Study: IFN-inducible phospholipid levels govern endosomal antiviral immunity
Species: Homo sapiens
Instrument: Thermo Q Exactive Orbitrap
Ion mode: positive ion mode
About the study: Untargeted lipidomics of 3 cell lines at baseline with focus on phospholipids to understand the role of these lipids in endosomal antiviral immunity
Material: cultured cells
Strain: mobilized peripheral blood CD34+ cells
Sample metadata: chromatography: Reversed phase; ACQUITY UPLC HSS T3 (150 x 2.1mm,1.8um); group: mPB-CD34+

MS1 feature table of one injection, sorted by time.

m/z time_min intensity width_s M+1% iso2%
218.1065 10.50 1.0e4 16 - -
194.1177 10.50 9.7e3 12 - -
770.6502 10.52 2.1e4 17 59 -
192.0071 10.52 1.3e4 117 - -
563.5035 10.52 1.2e4 3 - -
211.0124 10.52 1.2e4 10 - -
565.5669 10.53 2.6e4 3 - -
806.6051 10.53 2.4e4 7 - -
225.1486 10.53 1.0e4 7 - -
204.9541 10.53 9.7e3 6 - -
209.1537 10.53 9.0e3 10 - -
920.6445 10.56 3.1e4 6 53 -
184.0734 10.56 1.4e4 5 - -
748.6208 10.56 1.3e4 6 - -
155.1489 10.58 6.0e4 27 - -
809.6505 10.58 4.6e4 7 48 -
684.2029 10.58 4.0e4 4 - -
685.2036 10.58 3.3e4 4 - -
691.5473 10.58 2.9e4 9 45 -
664.6234 10.58 2.8e4 5 - -
774.6367 10.58 1.2e4 4 - -
188.1646 10.58 1.1e4 25 - -
384.3341 10.58 1.1e4 19 - -
313.2736 10.59 6.9e4 7 - -
686.5925 10.59 6.1e4 12 50 -
784.6660 10.59 4.7e4 7 49 -
268.0609 10.59 3.6e4 63 - -
646.5252 10.59 3.3e4 9 37 -
774.5997 10.59 2.6e4 6 66 -
169.1628 10.59 2.4e4 14 - -
839.6991 10.59 2.1e4 11 57 -
687.5523 10.59 1.7e4 9 - -
669.5659 10.59 1.7e4 7 - -
800.6174 10.59 1.6e4 5 - -
790.6282 10.59 1.3e4 3 - -
728.6023 10.59 1.2e4 5 - -
174.1279 10.59 1.0e4 10 - -
861.5910 10.59 1.0e4 9 - -
181.9790 10.59 1.0e4 38 - -
424.3633 10.59 1.0e4 9 - -
365.1054 10.59 9.2e3 8 - -
624.2360 10.61 3.1e4 5 - -
625.2366 10.61 2.1e4 4 - -
127.1180 10.61 2.0e4 23 - -
170.1465 10.61 9.1e3 7 - -
168.1497 10.61 8.6e3 6 - -
141.1432 10.62 5.5e4 84 - -
155.1595 10.62 5.3e4 16 - -
617.4777 10.62 3.0e4 7 44 -
219.0404 10.62 1.2e4 12 - -
218.9877 10.62 9.8e3 11 - -
577.5187 10.64 3.9e4 5 47 -
617.5112 10.64 3.7e4 7 51 -
662.5721 10.64 2.5e4 3 - -
169.1775 10.64 2.4e4 14 - -
339.2893 10.64 2.4e4 5 - -
638.5720 10.65 7.5e4 5 - -
242.0364 10.65 2.9e4 103 - -
245.0289 10.65 1.6e4 86 - -
614.5351 10.65 1.5e4 7 - -
742.5478 10.65 1.4e4 14 - -
199.1883 10.65 1.1e4 19 - -
217.1053 10.65 8.7e3 3 - -
643.5274 10.67 2.2e4 4 - -
162.1279 10.67 1.2e4 24 - -
603.5343 10.67 1.9e4 6 - -
450.9366 10.67 1.1e4 12 - -
133.1445 10.67 9.7e3 13 - -
668.6191 10.70 2.2e4 9 - -
678.6396 10.70 2.1e4 5 - -
234.9174 10.70 1.5e4 17 - -
183.1940 10.70 1.5e4 13 - -
295.0702 10.70 1.2e4 38 - -
516.9658 10.70 1.2e4 8 - -
235.2502 10.70 1.1e4 14 - -
231.2514 10.70 9.7e3 10 - -
254.9930 10.70 9.5e3 13 - -
134.1449 10.70 9.3e3 9 - -
600.5561 10.70 3.9e4 7 35 -
565.5190 10.70 2.7e4 6 - -
243.0319 10.70 2.7e4 96 - -
132.1331 10.70 2.4e4 9 - -
628.9585 10.70 1.2e4 6 - -
660.5406 10.70 1.1e4 5 - -
242.2479 10.70 1.1e4 7 - -
155.1478 10.73 7.6e4 63 - -
169.1629 10.73 2.8e4 16 - -
210.0077 10.73 2.6e4 63 - -
127.1181 10.73 2.5e4 31 - -
605.5114 10.73 2.1e4 7 - -
304.0376 10.73 1.7e4 58 - -
218.9623 10.73 1.3e4 54 - -
306.0347 10.73 1.3e4 26 - -
270.0580 10.73 1.2e4 44 - -
243.0569 10.73 1.1e4 23 - -
302.9049 10.73 1.0e4 5 - -
633.5064 10.73 7.6e4 5 - -
801.6844 10.73 4.8e4 8 52 -
648.6288 10.73 2.5e4 5 - -
411.3466 10.73 2.2e4 4 - -
